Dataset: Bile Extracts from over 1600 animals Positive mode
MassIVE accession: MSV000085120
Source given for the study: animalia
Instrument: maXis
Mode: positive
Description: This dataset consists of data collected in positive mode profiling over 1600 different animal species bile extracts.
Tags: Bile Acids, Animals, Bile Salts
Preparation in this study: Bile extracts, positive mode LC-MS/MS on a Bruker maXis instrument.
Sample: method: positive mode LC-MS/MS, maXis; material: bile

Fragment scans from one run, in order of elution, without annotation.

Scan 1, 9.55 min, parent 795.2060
> 167.057 (12)
> 223.063 (11)
> 237.081 (35)
> 239.081 (12)
> 299.062 (26)
> 300.064 (15)
> 301.059 (16)
> 355.069 (25)
> 356.069 (24)
> 357.069 (25)
> 359.030 (20)
> 360.030 (14)
> 361.028 (12)
> 795.206 (999)

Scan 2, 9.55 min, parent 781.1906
> 167.055 (14)
> 223.071 (9)
> 239.096 (10)
> 241.089 (9)
> 299.061 (14)
> 355.070 (12)
> 357.066 (6)
> 359.030 (19)
> 361.032 (10)
> 415.032 (6)
> 778.158 (10)
> 779.107 (9)
> 779.163 (17)
> 781.188 (999)

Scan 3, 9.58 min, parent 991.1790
> 135.025 (69)
> 216.922 (58)
> 541.118 (74)
> 795.204 (73)
> 796.213 (77)
> 797.199 (50)
> 855.207 (258)
> 856.194 (189)
> 857.200 (181)
> 858.156 (53)
> 858.204 (59)
> 989.130 (120)
> 989.200 (438)
> 991.182 (999)

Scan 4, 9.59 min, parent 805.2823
> 167.057 (311)
> 223.065 (121)
> 225.041 (99)
> 226.954 (95)
> 239.099 (232)
> 285.040 (106)
> 299.059 (164)
> 355.071 (93)
> 418.971 (98)
> 535.967 (82)
> 542.121 (95)
> 749.225 (152)
> 803.200 (82)
> 805.279 (999)

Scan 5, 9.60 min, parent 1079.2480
> 223.062 (16)
> 299.059 (16)
> 300.058 (12)
> 355.066 (28)
> 356.068 (22)
> 357.075 (15)
> 359.035 (11)
> 371.103 (14)
> 373.085 (15)
> 429.094 (10)
> 430.087 (10)
> 1077.184 (12)
> 1077.244 (11)
> 1079.247 (999)

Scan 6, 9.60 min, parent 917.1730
> 915.176 (993)
> 917.171 (999)

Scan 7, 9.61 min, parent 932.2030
> 135.022 (41)
> 239.096 (35)
> 773.092 (40)
> 775.074 (36)
> 795.204 (467)
> 796.207 (328)
> 797.205 (250)
> 798.212 (172)
> 799.207 (85)
> 928.221 (43)
> 929.197 (83)
> 929.253 (63)
> 930.214 (93)
> 932.207 (999)

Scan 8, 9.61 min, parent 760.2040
> 167.056 (170)
> 223.065 (800)
> 224.062 (117)
> 225.045 (291)
> 285.008 (281)
> 299.062 (999)
> 300.064 (271)
> 301.060 (126)
> 355.067 (856)
> 356.066 (241)
> 357.069 (146)
> 359.027 (294)
> 371.100 (264)
> 373.084 (180)

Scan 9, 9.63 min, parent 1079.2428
> 225.045 (23)
> 226.956 (24)
> 299.062 (23)
> 355.066 (37)
> 356.075 (23)
> 357.062 (26)
> 359.037 (25)
> 371.094 (22)
> 429.088 (19)
> 491.051 (22)
> 541.119 (38)
> 1077.219 (30)
> 1077.255 (36)
> 1079.244 (999)

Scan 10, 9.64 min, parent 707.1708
> 185.880 (51)
> 200.954 (72)
> 240.086 (82)
> 265.942 (49)
> 575.468 (57)
> 704.096 (53)
> 704.200 (108)
> 705.089 (55)
> 705.195 (906)
> 707.167 (999)

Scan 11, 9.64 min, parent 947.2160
> 359.023 (101)
> 359.058 (98)
> 433.078 (308)
> 434.072 (79)
> 467.102 (298)
> 507.093 (141)
> 541.121 (999)
> 542.118 (195)
> 615.099 (86)
> 615.141 (342)
> 616.149 (93)
> 944.218 (89)
> 945.218 (666)
> 947.219 (761)

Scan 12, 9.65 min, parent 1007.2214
> 239.098 (22)
> 433.069 (27)
> 467.099 (20)
> 541.120 (35)
> 542.115 (24)
> 543.105 (25)
> 545.115 (31)
> 546.115 (19)
> 935.229 (27)
> 1003.184 (19)
> 1003.232 (27)
> 1004.223 (33)
> 1005.215 (858)
> 1007.217 (999)

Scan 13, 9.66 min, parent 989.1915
> 357.071 (25)
> 541.109 (44)
> 542.124 (29)
> 929.016 (30)
> 929.225 (937)
> 930.026 (49)
> 930.226 (803)
> 931.040 (33)
> 931.224 (733)
> 932.225 (400)
> 933.224 (178)
> 934.222 (68)
> 987.189 (35)
> 989.194 (999)

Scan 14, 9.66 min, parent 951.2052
> 433.072 (411)
> 434.072 (126)
> 435.071 (75)
> 467.099 (290)
> 468.100 (134)
> 469.095 (102)
> 507.091 (147)
> 541.118 (999)
> 542.119 (481)
> 543.117 (337)
> 544.119 (77)
> 615.137 (231)
> 616.138 (143)
> 617.139 (89)

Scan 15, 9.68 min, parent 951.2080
> 359.052 (61)
> 433.074 (400)
> 434.073 (137)
> 467.099 (299)
> 468.100 (146)
> 469.099 (88)
> 507.091 (125)
> 541.118 (999)
> 542.119 (455)
> 543.118 (319)
> 544.121 (106)
> 615.141 (193)
> 616.141 (134)
> 617.136 (77)

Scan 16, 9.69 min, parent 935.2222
> 930.223 (43)
> 931.225 (803)
> 932.224 (999)
> 933.223 (672)
> 935.224 (142)

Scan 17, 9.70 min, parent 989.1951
> 299.062 (8)
> 355.067 (8)
> 541.122 (10)
> 855.201 (8)
> 929.229 (178)
> 930.231 (172)
> 931.231 (159)
> 932.227 (85)
> 933.229 (45)
> 934.205 (12)
> 934.244 (15)
> 987.196 (9)
> 987.230 (11)
> 989.196 (999)

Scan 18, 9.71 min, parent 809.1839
> 150.020 (6)
> 167.063 (6)
> 225.008 (6)
> 749.103 (10)
> 750.118 (10)
> 751.117 (7)
> 767.151 (10)
> 768.154 (15)
> 806.161 (8)
> 806.217 (9)
> 806.269 (10)
> 807.198 (9)
> 807.250 (13)
> 809.187 (999)

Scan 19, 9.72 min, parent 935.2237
> 930.234 (41)
> 931.226 (759)
> 932.227 (999)
> 933.226 (679)
> 935.223 (150)

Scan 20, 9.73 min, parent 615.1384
> 167.057 (32)
> 239.095 (52)
> 241.095 (31)
> 285.011 (28)
> 287.005 (32)
> 299.061 (33)
> 300.063 (27)
> 301.059 (40)
> 355.067 (34)
> 356.069 (38)
> 357.066 (85)
> 358.067 (31)
> 420.990 (23)
> 615.138 (999)

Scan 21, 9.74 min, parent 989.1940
> 541.111 (12)
> 856.146 (8)
> 856.219 (10)
> 929.231 (176)
> 930.021 (8)
> 930.227 (148)
> 931.048 (8)
> 931.222 (128)
> 932.234 (76)
> 933.225 (49)
> 934.229 (16)
> 986.246 (10)
> 987.186 (9)
> 989.197 (999)

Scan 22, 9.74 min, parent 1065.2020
> 433.073 (71)
> 467.100 (53)
> 507.095 (31)
> 541.116 (95)
> 542.120 (59)
> 543.123 (44)
> 615.137 (31)
> 929.228 (999)
> 930.230 (848)
> 931.225 (781)
> 932.226 (386)
> 933.221 (130)
> 934.224 (44)
> 1065.191 (319)

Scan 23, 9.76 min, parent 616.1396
> 167.052 (37)
> 239.094 (40)
> 240.093 (45)
> 241.093 (37)
> 285.009 (30)
> 286.008 (37)
> 287.008 (38)
> 300.062 (31)
> 301.061 (45)
> 356.065 (41)
> 357.069 (78)
> 358.061 (51)
> 359.064 (28)
> 616.140 (999)

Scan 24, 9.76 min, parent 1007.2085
> 467.097 (13)
> 541.125 (26)
> 542.113 (16)
> 935.239 (15)
> 1004.212 (17)
> 1005.017 (29)
> 1005.071 (42)
> 1005.221 (639)
> 1007.211 (999)

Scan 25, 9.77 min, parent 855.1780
> 147.058 (9)
> 168.061 (10)
> 181.062 (8)
> 223.065 (8)
> 239.092 (9)
> 284.992 (8)
> 355.074 (18)
> 356.070 (8)
> 357.028 (9)
> 361.021 (10)
> 417.029 (10)
> 853.161 (13)
> 853.217 (36)
> 855.177 (999)

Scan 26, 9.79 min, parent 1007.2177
> 1004.981 (24)
> 1005.227 (816)
> 1007.219 (999)

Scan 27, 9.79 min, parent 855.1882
> 167.059 (13)
> 239.093 (18)
> 299.068 (23)
> 356.072 (11)
> 357.079 (11)
> 359.028 (10)
> 480.945 (12)
> 491.046 (10)
> 565.068 (12)
> 685.450 (21)
> 852.201 (10)
> 853.169 (16)
> 853.219 (18)
> 855.196 (999)

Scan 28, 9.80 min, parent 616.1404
> 239.089 (85)
> 240.095 (104)
> 241.095 (69)
> 242.096 (54)
> 286.014 (66)
> 287.008 (94)
> 299.063 (43)
> 301.069 (61)
> 355.068 (41)
> 356.069 (69)
> 357.063 (80)
> 358.075 (70)
> 359.065 (56)
> 616.142 (999)

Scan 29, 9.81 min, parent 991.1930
> 855.215 (20)
> 856.205 (19)
> 929.231 (83)
> 930.223 (68)
> 931.229 (87)
> 932.217 (56)
> 933.229 (25)
> 989.195 (963)
> 991.192 (999)

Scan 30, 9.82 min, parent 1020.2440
> 359.054 (69)
> 433.080 (182)
> 435.071 (48)
> 467.095 (175)
> 468.110 (64)
> 507.081 (81)
> 541.120 (185)
> 542.120 (179)
> 543.098 (90)
> 615.141 (55)
> 1017.238 (62)
> 1017.285 (72)
> 1018.283 (158)
> 1020.252 (999)

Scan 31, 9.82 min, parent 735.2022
> 181.072 (26)
> 223.066 (22)
> 225.067 (31)
> 226.951 (45)
> 237.013 (23)
> 237.079 (722)
> 238.032 (21)
> 238.079 (298)
> 239.077 (364)
> 240.081 (62)
> 241.083 (22)
> 312.094 (31)
> 313.103 (44)
> 735.200 (999)

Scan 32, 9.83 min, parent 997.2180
> 433.069 (328)
> 434.077 (172)
> 467.102 (281)
> 507.102 (205)
> 541.119 (999)
> 542.123 (455)
> 543.119 (286)
> 615.139 (170)
> 929.229 (434)
> 930.233 (542)
> 931.226 (450)
> 993.175 (410)
> 994.184 (444)
> 995.185 (265)

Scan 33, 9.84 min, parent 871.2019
> 167.057 (15)
> 226.954 (11)
> 239.088 (17)
> 284.997 (7)
> 359.023 (8)
> 534.976 (6)
> 867.192 (7)
> 868.182 (7)
> 868.244 (11)
> 869.046 (7)
> 869.165 (16)
> 869.252 (12)
> 869.574 (8)
> 871.200 (999)

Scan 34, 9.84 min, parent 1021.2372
> 226.953 (50)
> 433.078 (60)
> 467.097 (52)
> 507.095 (34)
> 541.120 (146)
> 542.117 (92)
> 543.120 (62)
> 615.142 (38)
> 1017.249 (55)
> 1018.224 (55)
> 1018.296 (55)
> 1019.004 (39)
> 1019.241 (999)
> 1021.237 (857)

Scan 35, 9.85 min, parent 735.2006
> 149.039 (70)
> 158.971 (155)
> 167.056 (96)
> 181.076 (64)
> 225.048 (106)
> 226.950 (144)
> 237.078 (777)
> 238.079 (378)
> 239.078 (264)
> 240.074 (114)
> 241.074 (78)
> 270.979 (80)
> 733.060 (58)
> 735.199 (999)

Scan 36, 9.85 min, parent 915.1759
> 158.964 (39)
> 226.950 (55)
> 300.065 (17)
> 701.050 (16)
> 781.152 (15)
> 855.154 (15)
> 855.220 (37)
> 857.206 (20)
> 911.234 (51)
> 911.287 (23)
> 912.248 (34)
> 913.171 (34)
> 913.230 (43)
> 915.174 (999)

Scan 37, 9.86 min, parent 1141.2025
> 226.954 (60)
> 433.066 (37)
> 467.103 (35)
> 541.120 (73)
> 847.129 (28)
> 933.209 (25)
> 934.198 (22)
> 1080.183 (24)
> 1081.243 (24)
> 1138.225 (26)
> 1138.953 (31)
> 1139.075 (74)
> 1139.212 (818)
> 1141.204 (999)

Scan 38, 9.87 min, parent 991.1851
> 855.210 (23)
> 929.224 (32)
> 930.233 (30)
> 931.226 (50)
> 989.196 (794)
> 991.184 (999)

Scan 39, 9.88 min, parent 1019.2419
> 226.953 (37)
> 237.079 (40)
> 239.087 (40)
> 359.032 (35)
> 359.053 (55)
> 433.077 (66)
> 467.100 (57)
> 541.117 (109)
> 542.083 (37)
> 542.120 (54)
> 543.121 (71)
> 544.126 (39)
> 1017.267 (100)
> 1019.242 (999)

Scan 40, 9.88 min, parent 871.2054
> 134.999 (33)
> 169.080 (22)
> 226.946 (53)
> 239.092 (45)
> 299.052 (25)
> 359.045 (22)
> 549.017 (23)
> 867.191 (26)
> 868.256 (81)
> 869.170 (113)
> 869.228 (92)
> 871.203 (999)

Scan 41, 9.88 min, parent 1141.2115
> 158.960 (27)
> 226.953 (56)
> 285.039 (31)
> 467.098 (39)
> 541.102 (44)
> 543.122 (26)
> 833.059 (20)
> 933.191 (26)
> 934.216 (20)
> 1137.236 (27)
> 1138.231 (56)
> 1138.991 (27)
> 1139.215 (717)
> 1141.211 (999)

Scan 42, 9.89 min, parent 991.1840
> 929.218 (19)
> 930.245 (21)
> 931.235 (18)
> 988.875 (18)
> 989.195 (779)
> 991.185 (999)

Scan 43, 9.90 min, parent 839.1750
> 223.065 (22)
> 226.953 (21)
> 299.063 (39)
> 300.064 (24)
> 301.049 (21)
> 355.070 (55)
> 356.066 (35)
> 357.065 (57)
> 358.061 (30)
> 359.025 (39)
> 361.031 (29)
> 373.098 (18)
> 779.219 (21)
> 839.176 (999)

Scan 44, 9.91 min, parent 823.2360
> 167.056 (15)
> 285.012 (20)
> 299.059 (50)
> 300.063 (29)
> 301.059 (28)
> 355.066 (44)
> 356.069 (28)
> 357.065 (43)
> 359.030 (33)
> 360.027 (20)
> 361.027 (24)
> 373.095 (15)
> 431.082 (18)
> 823.236 (999)

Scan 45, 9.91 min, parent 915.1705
> 118.083 (22)
> 401.109 (25)
> 779.207 (53)
> 780.214 (47)
> 781.194 (45)
> 855.213 (30)
> 856.205 (24)
> 857.187 (22)
> 858.202 (23)
> 911.243 (21)
> 912.219 (33)
> 913.190 (37)
> 913.238 (26)
> 915.174 (999)

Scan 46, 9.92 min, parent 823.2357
> 167.057 (21)
> 225.042 (18)
> 239.093 (19)
> 299.061 (52)
> 300.064 (31)
> 301.054 (20)
> 355.070 (47)
> 356.068 (33)
> 357.068 (33)
> 359.029 (22)
> 360.025 (24)
> 361.025 (22)
> 371.098 (12)
> 823.234 (999)

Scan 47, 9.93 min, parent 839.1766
> 225.052 (37)
> 226.951 (46)
> 299.060 (66)
> 300.053 (22)
> 301.061 (35)
> 355.068 (59)
> 356.068 (45)
> 357.066 (35)
> 359.025 (39)
> 359.999 (21)
> 373.085 (20)
> 779.219 (21)
> 780.196 (21)
> 839.178 (999)

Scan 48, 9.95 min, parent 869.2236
> 237.077 (33)
> 238.077 (13)
> 239.080 (12)
> 285.007 (10)
> 299.060 (20)
> 355.069 (38)
> 356.071 (26)
> 357.065 (20)
> 358.067 (14)
> 359.026 (18)
> 360.032 (11)
> 361.022 (9)
> 373.094 (10)
> 869.222 (999)

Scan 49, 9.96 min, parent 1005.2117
> 373.074 (28)
> 541.110 (22)
> 869.222 (999)
> 870.039 (21)
> 870.223 (756)
> 871.224 (636)
> 872.219 (267)
> 873.213 (118)
> 874.216 (33)
> 1002.246 (23)
> 1003.217 (27)
> 1003.243 (28)
> 1005.223 (156)

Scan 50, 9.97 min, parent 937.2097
> 373.071 (490)
> 374.072 (147)
> 447.089 (228)
> 467.098 (156)
> 541.121 (542)
> 542.121 (253)
> 543.116 (141)
> 615.139 (96)
> 869.222 (999)
> 870.224 (767)
> 871.221 (676)
> 872.222 (269)
> 933.220 (118)
> 934.216 (100)

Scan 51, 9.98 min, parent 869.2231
> 237.079 (32)
> 238.081 (11)
> 239.082 (9)
> 285.010 (12)
> 299.061 (17)
> 300.062 (10)
> 355.069 (35)
> 356.071 (32)
> 357.067 (27)
> 359.026 (15)
> 360.025 (9)
> 361.024 (12)
> 373.090 (10)
> 869.223 (999)

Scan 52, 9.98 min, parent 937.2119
> 373.072 (506)
> 374.073 (138)
> 447.090 (194)
> 448.093 (103)
> 467.100 (113)
> 541.120 (539)
> 542.119 (241)
> 543.116 (189)
> 869.221 (999)
> 870.223 (770)
> 871.223 (672)
> 872.221 (312)
> 873.225 (115)
> 934.201 (114)

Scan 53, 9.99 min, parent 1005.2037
> 373.065 (31)
> 542.131 (35)
> 868.981 (28)
> 869.039 (48)
> 869.224 (999)
> 870.225 (759)
> 871.222 (791)
> 872.224 (309)
> 873.162 (49)
> 873.228 (160)
> 874.240 (29)
> 1002.216 (29)
> 1003.247 (44)
> 1005.212 (183)

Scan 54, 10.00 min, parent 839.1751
> 223.064 (13)
> 225.044 (12)
> 285.012 (7)
> 299.062 (21)
> 300.063 (14)
> 301.060 (13)
> 355.067 (31)
> 356.070 (23)
> 357.068 (22)
> 359.027 (9)
> 360.029 (9)
> 371.099 (8)
> 373.094 (10)
> 839.175 (999)

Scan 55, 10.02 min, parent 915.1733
> 167.057 (38)
> 226.953 (66)
> 299.056 (22)
> 301.059 (34)
> 355.044 (25)
> 357.063 (24)
> 779.229 (41)
> 781.188 (22)
> 843.190 (24)
> 911.209 (30)
> 911.279 (22)
> 913.221 (78)
> 913.255 (92)
> 915.176 (999)

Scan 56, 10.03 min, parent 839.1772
> 223.064 (18)
> 225.044 (11)
> 285.011 (15)
> 299.062 (28)
> 300.058 (14)
> 301.060 (16)
> 355.069 (37)
> 356.070 (22)
> 357.068 (23)
> 359.026 (12)
> 361.028 (10)
> 371.101 (12)
> 373.097 (8)
> 839.177 (999)

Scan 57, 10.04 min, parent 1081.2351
> 135.022 (28)
> 373.083 (27)
> 467.112 (27)
> 541.104 (25)
> 871.209 (20)
> 873.226 (24)
> 874.213 (30)
> 1013.163 (20)
> 1077.254 (23)
> 1078.142 (20)
> 1078.231 (43)
> 1078.288 (28)
> 1079.240 (856)
> 1081.234 (999)

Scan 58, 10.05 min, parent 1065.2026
> 216.924 (50)
> 239.100 (49)
> 869.211 (70)
> 870.214 (51)
> 871.227 (50)
> 907.081 (56)
> 929.221 (198)
> 930.239 (165)
> 931.223 (129)
> 932.242 (65)
> 1062.206 (55)
> 1062.984 (61)
> 1063.222 (708)
> 1065.207 (999)

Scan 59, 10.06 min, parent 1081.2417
> 135.022 (27)
> 158.959 (22)
> 226.956 (37)
> 285.043 (18)
> 355.066 (19)
> 873.239 (21)
> 874.190 (18)
> 1077.226 (36)
> 1077.271 (25)
> 1078.184 (26)
> 1078.238 (30)
> 1078.997 (35)
> 1079.239 (746)
> 1081.244 (999)

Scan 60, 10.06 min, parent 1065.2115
> 216.918 (54)
> 226.950 (58)
> 869.221 (64)
> 870.159 (33)
> 870.234 (65)
> 872.238 (33)
> 929.151 (44)
> 929.220 (189)
> 930.233 (142)
> 931.236 (113)
> 932.233 (50)
> 1062.240 (34)
> 1063.215 (548)
> 1065.205 (999)

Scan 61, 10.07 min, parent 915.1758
> 101.075 (34)
> 221.081 (42)
> 226.941 (44)
> 237.077 (63)
> 268.958 (37)
> 294.938 (45)
> 343.002 (36)
> 363.039 (34)
> 543.112 (40)
> 781.197 (40)
> 913.116 (47)
> 913.174 (120)
> 913.246 (288)
> 915.183 (999)

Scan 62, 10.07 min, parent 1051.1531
> 135.026 (41)
> 355.074 (45)
> 911.033 (62)
> 991.187 (60)
> 992.179 (48)
> 1047.153 (52)
> 1047.241 (74)
> 1047.317 (52)
> 1048.249 (166)
> 1048.945 (51)
> 1049.042 (92)
> 1049.161 (796)
> 1049.282 (187)
> 1051.158 (999)

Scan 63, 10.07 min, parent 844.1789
> 839.964 (20)
> 840.179 (545)
> 840.942 (27)
> 841.178 (999)
> 841.976 (30)
> 842.176 (779)
> 844.170 (190)

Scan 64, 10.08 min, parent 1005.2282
> 239.097 (27)
> 847.110 (26)
> 869.116 (28)
> 869.229 (278)
> 870.230 (214)
> 871.226 (180)
> 872.224 (83)
> 873.212 (34)
> 1001.236 (28)
> 1002.220 (50)
> 1003.018 (23)
> 1003.080 (52)
> 1003.248 (821)
> 1005.239 (999)

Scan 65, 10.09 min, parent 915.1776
> 100.118 (49)
> 290.172 (38)
> 360.038 (35)
> 780.181 (31)
> 781.170 (40)
> 848.613 (32)
> 849.661 (47)
> 855.214 (31)
> 856.166 (43)
> 857.224 (37)
> 911.263 (55)
> 913.137 (79)
> 913.216 (260)
> 915.175 (999)

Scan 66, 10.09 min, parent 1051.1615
> 226.949 (79)
> 510.142 (51)
> 731.950 (49)
> 855.192 (54)
> 989.224 (51)
> 1046.998 (66)
> 1047.187 (48)
> 1047.274 (144)
> 1048.180 (110)
> 1048.271 (286)
> 1049.015 (57)
> 1049.079 (152)
> 1049.175 (836)
> 1051.151 (999)

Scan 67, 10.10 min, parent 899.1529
> 167.060 (92)
> 223.066 (79)
> 225.049 (96)
> 226.956 (128)
> 239.087 (101)
> 357.070 (98)
> 359.023 (181)
> 827.162 (79)
> 839.157 (91)
> 895.447 (111)
> 896.209 (84)
> 897.240 (124)
> 897.428 (165)
> 899.140 (999)

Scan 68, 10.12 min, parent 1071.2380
> 467.102 (230)
> 468.100 (123)
> 507.097 (411)
> 508.096 (172)
> 541.119 (999)
> 542.123 (509)
> 543.120 (288)
> 581.114 (155)
> 615.142 (305)
> 616.141 (159)
> 1003.251 (686)
> 1004.249 (599)
> 1005.250 (552)
> 1006.253 (289)

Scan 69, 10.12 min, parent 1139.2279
> 433.078 (29)
> 507.090 (56)
> 541.120 (106)
> 542.122 (49)
> 543.115 (36)
> 1003.064 (52)
> 1003.250 (999)
> 1004.254 (915)
> 1005.052 (33)
> 1005.251 (873)
> 1006.247 (463)
> 1007.246 (199)
> 1008.252 (56)
> 1139.215 (122)

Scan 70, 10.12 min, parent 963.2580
> 167.057 (401)
> 225.045 (409)
> 239.095 (732)
> 240.095 (147)
> 285.009 (131)
> 299.061 (999)
> 300.062 (276)
> 355.069 (590)
> 356.069 (186)
> 359.027 (705)
> 360.029 (235)
> 361.026 (138)
> 415.036 (241)
> 429.088 (307)

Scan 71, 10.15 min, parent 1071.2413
> 433.074 (128)
> 467.101 (220)
> 507.095 (407)
> 508.095 (152)
> 541.122 (999)
> 542.122 (482)
> 543.120 (312)
> 581.113 (169)
> 615.140 (289)
> 616.144 (162)
> 1003.250 (655)
> 1004.253 (622)
> 1005.252 (518)
> 1006.250 (323)

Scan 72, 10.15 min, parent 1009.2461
> 1004.252 (88)
> 1005.250 (935)
> 1006.249 (999)
> 1007.247 (669)
> 1009.245 (135)

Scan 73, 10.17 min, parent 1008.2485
> 1003.251 (56)
> 1004.249 (593)
> 1005.248 (999)
> 1006.247 (713)
> 1008.247 (199)

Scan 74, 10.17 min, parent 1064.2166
> 355.069 (16)
> 541.124 (23)
> 1003.253 (291)
> 1004.019 (19)
> 1004.094 (18)
> 1004.254 (283)
> 1005.247 (243)
> 1006.102 (16)
> 1006.253 (121)
> 1007.119 (16)
> 1007.252 (85)
> 1008.247 (32)
> 1009.232 (19)
> 1064.216 (999)

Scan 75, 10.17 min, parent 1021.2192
> 167.060 (29)
> 239.094 (35)
> 355.070 (23)
> 433.071 (24)
> 467.096 (81)
> 507.090 (81)
> 541.119 (317)
> 542.119 (101)
> 581.111 (40)
> 615.141 (93)
> 616.145 (39)
> 689.164 (28)
> 1019.238 (81)
> 1021.226 (999)

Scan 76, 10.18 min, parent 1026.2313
> 433.076 (121)
> 467.102 (276)
> 468.107 (114)
> 507.096 (251)
> 508.091 (159)
> 541.120 (999)
> 542.122 (500)
> 543.120 (352)
> 615.138 (287)
> 616.133 (162)
> 1022.228 (505)
> 1023.220 (861)
> 1024.221 (659)
> 1026.225 (219)

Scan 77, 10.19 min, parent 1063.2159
> 239.092 (15)
> 356.078 (11)
> 357.064 (10)
> 1003.127 (22)
> 1003.248 (159)
> 1004.135 (17)
> 1004.254 (124)
> 1005.022 (13)
> 1005.249 (121)
> 1006.244 (78)
> 1007.250 (35)
> 1008.253 (16)
> 1061.217 (14)
> 1063.214 (999)

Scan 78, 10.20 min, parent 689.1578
> 167.057 (33)
> 225.044 (35)
> 227.040 (24)
> 239.094 (46)
> 240.099 (29)
> 355.067 (29)
> 356.069 (25)
> 357.067 (43)
> 359.029 (69)
> 360.031 (38)
> 361.026 (93)
> 362.027 (23)
> 431.082 (37)
> 689.156 (999)

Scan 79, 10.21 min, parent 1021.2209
> 299.061 (43)
> 359.035 (27)
> 433.068 (26)
> 467.096 (86)
> 468.093 (26)
> 507.094 (69)
> 541.115 (346)
> 542.120 (109)
> 581.101 (31)
> 615.143 (115)
> 616.145 (35)
> 689.160 (45)
> 1019.217 (102)
> 1021.220 (999)

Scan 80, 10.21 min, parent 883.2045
> 167.061 (6)
> 239.093 (5)
> 301.045 (6)
> 301.065 (7)
> 359.030 (6)
> 824.145 (7)
> 879.308 (8)
> 880.246 (9)
> 880.296 (5)
> 881.161 (6)
> 881.284 (9)
> 883.204 (999)

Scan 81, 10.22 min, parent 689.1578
> 167.057 (24)
> 225.044 (23)
> 227.039 (19)
> 239.094 (36)
> 241.092 (17)
> 299.059 (14)
> 355.069 (22)
> 356.070 (16)
> 357.065 (26)
> 359.029 (39)
> 360.028 (31)
> 361.025 (57)
> 431.086 (30)
> 689.157 (999)

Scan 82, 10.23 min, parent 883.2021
> 167.057 (13)
> 214.260 (9)
> 242.102 (9)
> 305.018 (12)
> 356.047 (12)
> 426.987 (9)
> 841.157 (10)
> 843.180 (9)
> 863.378 (9)
> 879.233 (15)
> 880.285 (11)
> 881.249 (19)
> 881.321 (22)
> 883.202 (999)

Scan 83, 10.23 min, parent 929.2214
> 225.047 (10)
> 226.945 (11)
> 239.084 (10)
> 371.060 (10)
> 419.977 (11)
> 490.041 (9)
> 798.210 (9)
> 869.215 (13)
> 870.241 (11)
> 872.241 (10)
> 925.242 (10)
> 927.183 (25)
> 927.268 (27)
> 929.222 (999)

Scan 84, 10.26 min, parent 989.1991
> 149.051 (19)
> 167.055 (24)
> 169.057 (14)
> 226.961 (12)
> 240.091 (16)
> 355.077 (12)
> 617.517 (14)
> 985.174 (19)
> 985.275 (15)
> 986.182 (13)
> 986.275 (26)
> 987.193 (45)
> 987.262 (46)
> 989.194 (999)

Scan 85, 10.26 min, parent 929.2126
> 158.963 (12)
> 167.053 (12)
> 173.046 (9)
> 226.954 (9)
> 240.076 (8)
> 299.062 (17)
> 355.010 (11)
> 372.069 (11)
> 373.081 (10)
> 415.027 (13)
> 489.054 (8)
> 926.261 (9)
> 927.220 (21)
> 929.216 (999)

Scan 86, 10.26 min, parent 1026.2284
> 433.080 (109)
> 467.103 (222)
> 468.105 (131)
> 507.092 (206)
> 541.117 (874)
> 542.125 (383)
> 543.117 (320)
> 615.139 (320)
> 616.135 (193)
> 617.132 (110)
> 1022.224 (573)
> 1023.220 (999)
> 1024.222 (850)
> 1026.226 (212)

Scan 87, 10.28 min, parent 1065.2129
> 541.117 (44)
> 1003.253 (74)
> 1004.249 (75)
> 1005.243 (63)
> 1006.250 (36)
> 1063.217 (919)
> 1065.211 (999)

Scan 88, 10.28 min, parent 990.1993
> 135.022 (18)
> 225.047 (20)
> 226.953 (21)
> 301.035 (23)
> 355.045 (20)
> 921.133 (18)
> 929.246 (21)
> 930.226 (20)
> 931.241 (20)
> 987.248 (52)
> 988.098 (43)
> 988.209 (40)
> 988.269 (41)
> 990.204 (999)

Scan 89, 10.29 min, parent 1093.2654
> 372.101 (42)
> 433.078 (82)
> 467.092 (83)
> 468.099 (58)
> 507.099 (119)
> 508.084 (63)
> 541.125 (206)
> 542.118 (108)
> 543.116 (98)
> 615.141 (86)
> 616.139 (65)
> 1005.236 (38)
> 1091.242 (45)
> 1093.266 (999)

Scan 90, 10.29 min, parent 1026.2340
> 239.094 (125)
> 467.102 (396)
> 468.104 (120)
> 507.092 (208)
> 541.120 (999)
> 542.115 (387)
> 543.107 (301)
> 615.134 (205)
> 616.146 (183)
> 617.132 (118)
> 1022.221 (457)
> 1023.212 (571)
> 1024.220 (552)
> 1026.230 (152)

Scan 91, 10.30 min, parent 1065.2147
> 541.116 (32)
> 1003.249 (72)
> 1004.245 (53)
> 1005.244 (73)
> 1006.239 (32)
> 1007.261 (23)
> 1062.235 (18)
> 1063.214 (830)
> 1065.210 (999)
